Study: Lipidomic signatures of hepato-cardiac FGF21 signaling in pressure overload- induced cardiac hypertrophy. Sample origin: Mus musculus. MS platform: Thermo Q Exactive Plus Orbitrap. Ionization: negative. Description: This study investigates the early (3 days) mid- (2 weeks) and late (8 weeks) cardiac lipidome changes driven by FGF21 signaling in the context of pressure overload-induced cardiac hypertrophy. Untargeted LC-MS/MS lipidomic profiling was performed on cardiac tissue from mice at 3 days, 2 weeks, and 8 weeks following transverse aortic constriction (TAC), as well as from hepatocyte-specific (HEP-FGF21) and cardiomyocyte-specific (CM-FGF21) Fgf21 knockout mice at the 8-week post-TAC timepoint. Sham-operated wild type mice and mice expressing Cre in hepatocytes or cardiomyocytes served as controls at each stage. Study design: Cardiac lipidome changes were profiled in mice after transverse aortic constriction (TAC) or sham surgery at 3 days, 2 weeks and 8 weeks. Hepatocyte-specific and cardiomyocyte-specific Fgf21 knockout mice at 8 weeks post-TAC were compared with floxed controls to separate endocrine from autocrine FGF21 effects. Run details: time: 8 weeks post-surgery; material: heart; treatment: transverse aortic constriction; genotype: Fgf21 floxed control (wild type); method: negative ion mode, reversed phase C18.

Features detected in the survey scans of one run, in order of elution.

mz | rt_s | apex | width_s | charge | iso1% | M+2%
235.0032 | 1139 | 1.9e5 | 4 | - | - | -
285.0006 | 1139 | 1.8e5 | 4 | - | - | -
190.0864 | 1139 | 1.7e5 | 8 | - | - | -
286.1412 | 1139 | 1.6e5 | 8 | - | - | -
220.9873 | 1139 | 1.5e5 | 4 | - | - | -
349.0135 | 1139 | 1.5e5 | 8 | - | - | -
299.0163 | 1139 | 1.5e5 | 5 | - | - | -
273.0168 | 1139 | 1.4e5 | 9 | - | - | -
188.9807 | 1139 | 1.4e5 | 3 | - | - | -
200.1032 | 1139 | 1.2e5 | 10 | - | - | -
367.0041 | 1139 | 1.2e5 | 8 | - | - | -
186.9978 | 1139 | 1.2e5 | 202 | - | - | -
202.9965 | 1139 | 1.2e5 | 4 | - | - | -
252.9941 | 1139 | 1.2e5 | 5 | - | - | -
477.0379 | 1139 | 1.1e5 | 6 | - | - | -
169.8748 | 1139 | 1.0e5 | 3 | - | - | -
281.0257 | 1139 | 9.6e4 | 4 | - | - | -
201.0873 | 1139 | 9.6e4 | 9 | - | - | -
159.0844 | 1139 | 9.3e4 | 91 | - | - | -
207.1132 | 1139 | 9.3e4 | 12 | - | - | -
197.0023 | 1139 | 9.1e4 | 18 | - | - | -
243.1349 | 1139 | 8.3e4 | 7 | - | - | -
230.1030 | 1139 | 8.0e4 | 22 | - | - | -
194.9878 | 1139 | 7.7e4 | 15 | - | - | -
289.0119 | 1139 | 7.7e4 | 22 | - | - | -
205.0086 | 1139 | 7.5e4 | 8 | - | - | -
425.0262 | 1139 | 7.1e4 | 10 | - | - | -
609.0386 | 1139 | 7.0e4 | 127 | - | - | -
221.0240 | 1139 | 6.8e4 | 10 | - | - | -
221.0036 | 1139 | 6.7e4 | 6 | - | - | -
215.1031 | 1139 | 6.7e4 | 13 | - | - | -
173.0444 | 1139 | 6.6e4 | 10 | - | - | -
513.0192 | 1139 | 6.5e4 | 21 | - | - | -
253.0104 | 1139 | 6.4e4 | 13 | - | - | -
169.0071 | 1139 | 6.3e4 | 13 | - | - | -
210.1241 | 1139 | 6.3e4 | 16 | - | - | -
459.0478 | 1139 | 5.9e4 | 14 | - | - | -
180.9908 | 1139 | 5.8e4 | 10 | - | - | -
174.9977 | 1139 | 5.8e4 | 36 | - | - | -
335.0341 | 1139 | 5.7e4 | 10 | - | - | -
174.0761 | 1140 | 2.3e5 | 8 | - | - | -
197.8513 | 1140 | 2.3e5 | 3 | - | - | -
158.9106 | 1140 | 1.7e5 | 3 | - | - | -
195.8543 | 1140 | 1.6e5 | 3 | - | - | -
160.9103 | 1140 | 1.6e5 | 3 | - | - | -
172.8292 | 1140 | 1.4e5 | 2 | - | - | -
241.1192 | 1140 | 1.4e5 | 8 | - | - | -
265.1196 | 1140 | 1.3e5 | 8 | - | - | -
167.8764 | 1140 | 1.3e5 | 4 | - | - | -
229.1190 | 1140 | 1.2e5 | 14 | - | - | -
404.1050 | 1140 | 1.1e5 | 3 | - | - | -
224.1036 | 1140 | 1.0e5 | 8 | - | - | -
152.9956 | 1140 | 7.9e4 | 246 | - | - | -
395.0354 | 1140 | 7.8e4 | 12 | - | - | -
237.0912 | 1140 | 7.4e4 | 5 | - | - | -
171.0064 | 1140 | 7.2e4 | 13 | - | - | -
154.9913 | 1140 | 7.0e4 | 32 | - | - | -
231.0870 | 1140 | 6.9e4 | 8 | - | - | -
183.1129 | 1140 | 6.7e4 | 10 | - | - | -
411.0103 | 1140 | 6.2e4 | 16 | - | - | -
269.0056 | 1140 | 5.8e4 | 8 | - | - | -
184.0969 | 1140 | 2.4e5 | 9 | - | - | -
281.1622 | 1140 | 2.1e5 | 5 | - | - | -
188.0919 | 1140 | 1.7e5 | 8 | - | - | -
199.1080 | 1140 | 1.6e5 | 6 | - | - | -
206.9720 | 1140 | 1.5e5 | 3 | - | - | -
206.1291 | 1140 | 1.2e5 | 8 | - | - | -
225.1240 | 1140 | 1.1e5 | 10 | - | - | -
172.0604 | 1140 | 1.1e5 | 8 | - | - | -
169.0971 | 1140 | 1.1e5 | 10 | - | - | -
295.1779 | 1140 | 9.1e4 | 7 | - | - | -
255.1351 | 1140 | 8.5e4 | 9 | - | - | -
226.1192 | 1140 | 8.3e4 | 8 | - | - | -
227.1033 | 1140 | 8.2e4 | 10 | - | - | -
238.1195 | 1140 | 7.9e4 | 8 | - | - | -
249.9781 | 1140 | 7.7e4 | 7 | - | - | -
341.1096 | 1140 | 6.9e4 | 5 | - | - | -
197.0923 | 1140 | 6.8e4 | 8 | - | - | -
165.0658 | 1140 | 6.7e4 | 17 | - | - | -
202.1077 | 1140 | 6.4e4 | 8 | - | - | -
183.0765 | 1140 | 6.1e4 | 11 | - | - | -
271.0212 | 1140 | 5.7e4 | 45 | - | - | -
859.5888 | 1141 | 2.2e5 | 6 | - | - | -
237.1242 | 1141 | 8.4e4 | 12 | - | - | -
242.1145 | 1141 | 8.1e4 | 7 | - | - | -
153.0657 | 1141 | 6.1e4 | 24 | - | - | -
214.1191 | 1141 | 6.0e4 | 9 | - | - | -
213.1238 | 1142 | 1.7e5 | 6 | - | - | -
227.1397 | 1142 | 1.6e5 | 8 | - | - | -
182.0925 | 1142 | 1.1e5 | 7 | - | - | -
223.1083 | 1142 | 1.1e5 | 11 | - | - | -
280.1670 | 1142 | 9.7e4 | 7 | - | - | -
225.0876 | 1142 | 9.7e4 | 11 | - | - | -
395.2460 | 1142 | 8.9e4 | 6 | - | - | -
211.1081 | 1142 | 8.0e4 | 8 | - | - | -
185.0922 | 1142 | 7.2e4 | 6 | - | - | -
234.1245 | 1142 | 6.8e4 | 13 | - | - | -
240.1352 | 1142 | 6.8e4 | 9 | - | - | -
173.0921 | 1142 | 6.0e4 | 7 | - | - | -
294.1830 | 1142 | 5.9e4 | 48 | - | - | -
